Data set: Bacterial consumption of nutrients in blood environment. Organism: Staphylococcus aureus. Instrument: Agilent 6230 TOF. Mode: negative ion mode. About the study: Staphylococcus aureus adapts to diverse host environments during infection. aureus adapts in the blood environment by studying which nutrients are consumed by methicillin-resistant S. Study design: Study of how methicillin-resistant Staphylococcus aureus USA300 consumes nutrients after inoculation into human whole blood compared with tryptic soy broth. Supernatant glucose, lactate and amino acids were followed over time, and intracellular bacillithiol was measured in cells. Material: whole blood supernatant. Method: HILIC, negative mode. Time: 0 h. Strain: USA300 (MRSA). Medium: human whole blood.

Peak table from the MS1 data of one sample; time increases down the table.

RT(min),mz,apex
7.52,620.961,7.1e3
7.52,924.858,6.6e3
7.54,772.910,1.0e4
7.54,856.873,8.8e3
7.56,281.034,1.5e4
7.56,790.810,8.5e3
7.56,858.797,7.4e3
7.62,874.798,6.1e3
7.66,402.908,8.4e3
7.66,841.790,7.8e3
7.66,942.770,6.3e3
7.69,1021.638,9.6e3
7.69,638.839,6.7e3
7.71,1120.718,9.4e3
7.71,790.801,9.1e3
7.71,816.808,6.8e3
7.72,111.854,8.1e3
7.76,620.844,4.0e4
7.76,1078.727,6.6e3
7.77,758.821,8.2e3
7.79,688.831,3.9e4
7.79,1180.723,7.6e3
7.79,1086.722,6.2e3
7.81,334.921,6.5e3
7.82,908.769,1.7e4
7.82,798.803,1.0e4
7.82,926.757,7.1e3
7.84,858.785,7.7e3
7.86,220.930,9.1e3
7.86,832.783,8.8e3
7.86,706.828,8.1e3
7.86,690.833,8.0e3
7.87,1154.710,6.8e3
7.87,909.771,6.4e3
7.87,88.004,6.1e3
7.89,730.817,1.2e4
7.92,976.757,1.3e4
7.92,934.778,8.5e3
7.92,594.843,7.1e3
7.94,1022.717,7.7e3
7.94,266.934,7.4e3
7.96,1018.737,6.5e3
7.97,841.785,7.0e3
7.99,622.845,8.1e3
8.01,1038.022,8.0e3
8.01,1196.691,6.6e3
8.02,654.830,8.9e3
8.04,136.985,1.0e4
8.04,773.798,8.3e3
8.06,1128.705,8.2e3
8.06,696.811,8.0e3
8.07,874.767,8.0e3
8.07,670.808,6.1e3
8.09,1021.635,9.6e3
8.12,774.804,8.4e3
8.12,621.850,7.6e3
8.14,484.869,3.9e4
8.14,764.798,8.3e3
8.14,1010.729,6.2e3
8.16,882.764,9.2e3
8.17,840.781,2.4e4
8.17,638.830,8.6e3
8.17,942.736,7.4e3
8.19,772.793,3.0e4
8.19,746.790,1.1e4
8.19,1060.719,9.3e3
8.19,486.869,8.2e3
8.19,858.773,8.0e3
8.19,334.923,7.8e3
8.21,992.730,1.2e4
8.22,814.777,9.6e3
8.24,678.802,9.8e3
8.24,705.811,8.0e3
8.24,738.795,8.0e3
8.24,950.751,7.8e3
8.24,526.855,6.1e3
8.26,738.781,7.4e3
8.27,706.810,9.1e3
8.27,774.793,8.6e3
8.29,790.787,9.6e3
8.29,554.857,8.8e3
8.29,1102.701,6.9e3
8.31,924.743,1.4e4
8.31,90.119,7.3e3
8.31,848.761,7.3e3
8.32,636.818,3.1e4
8.32,856.755,2.0e4
8.32,212.953,6.2e3
8.34,704.805,3.2e4
8.34,722.810,9.5e3
8.34,806.777,8.1e3
8.34,858.758,7.9e3
8.34,1144.679,7.7e3
8.34,780.767,7.6e3
8.36,1021.627,9.9e3
8.37,266.937,7.3e3
8.39,700.480,3.5e4
8.39,662.829,1.1e4
8.39,790.770,8.8e3
8.39,610.816,8.3e3
8.39,830.752,8.0e3
8.39,874.743,7.7e3
8.39,1119.707,7.2e3
8.39,542.829,6.7e3
8.41,654.813,7.5e3
8.41,916.747,6.4e3
8.42,925.745,6.2e3
8.44,1092.669,6.5e3
8.46,1076.692,7.9e3
8.47,1008.704,9.5e3
8.51,670.800,7.0e3
8.51,898.741,6.6e3
8.51,637.824,6.3e3
8.52,822.752,7.0e3
8.54,1021.617,9.9e3
8.54,722.782,9.3e3
8.56,136.989,1.1e4
8.56,654.811,6.8e3
8.57,788.767,2.3e4
8.57,762.764,8.8e3
8.57,806.764,8.3e3
8.57,643.414,6.8e3
8.59,570.832,9.5e3
8.61,174.086,8.5e3
8.61,857.759,7.5e3
8.62,940.695,1.3e4
8.62,182.984,8.4e3
8.64,198.012,6.8e3
8.66,1024.681,8.2e3
8.66,334.922,6.3e3
8.67,575.327,7.1e3
8.69,418.882,7.7e3
8.72,322.892,6.6e3
8.74,754.762,6.1e3
8.76,136.986,1.3e4
8.76,162.075,7.4e3
8.77,720.779,2.5e4
8.77,319.160,1.2e4
8.77,262.908,8.3e3
8.77,406.854,6.3e3
8.79,220.933,1.5e4
8.79,212.958,1.2e4
8.79,694.777,7.7e3
8.79,176.842,6.4e3
8.81,416.881,3.6e4
8.81,197.959,1.5e4
8.82,939.636,1.7e4
8.82,266.933,1.0e4
8.82,638.819,9.6e3
8.82,279.071,9.3e3
8.82,806.751,7.8e3
8.82,178.840,7.3e3
8.82,653.799,6.5e3
8.82,297.150,6.4e3
8.82,670.785,6.1e3
8.84,1018.663,1.1e4
8.84,182.984,9.4e3
8.84,90.125,8.8e3
8.84,170.944,8.1e3
8.84,1038.000,8.1e3
8.84,941.658,7.6e3
8.84,558.803,6.5e3
8.86,778.741,7.2e3
8.87,804.741,1.9e4
8.87,872.729,1.4e4
8.87,626.791,7.6e3
8.87,846.728,6.6e3
8.87,265.938,6.3e3
8.89,568.830,2.9e4
8.89,652.792,2.5e4
8.89,581.524,1.0e4
8.91,500.843,3.2e4
8.91,350.894,8.8e3
8.92,956.689,1.2e4
8.92,654.796,9.8e3
8.92,806.740,9.0e3
8.96,888.700,1.4e4
8.96,145.965,6.7e3
8.96,1040.652,6.4e3
8.97,736.752,2.4e4
8.97,820.713,2.0e4
8.97,972.660,1.0e4
8.97,502.843,8.9e3
8.97,890.700,7.8e3
8.99,584.804,2.6e4
8.99,753.730,7.6e3
9.01,670.766,1.1e4
9.01,434.855,1.1e4
9.01,1056.620,7.4e3
9.02,432.856,3.5e4
9.02,904.674,1.4e4
9.02,786.702,7.7e3
9.02,136.990,7.2e3
9.02,1140.581,6.5e3
9.04,668.766,2.9e4
9.04,754.727,1.3e4
9.04,1022.603,1.0e4
9.04,837.693,7.0e3
9.06,602.777,1.2e4
9.06,1074.600,7.2e3
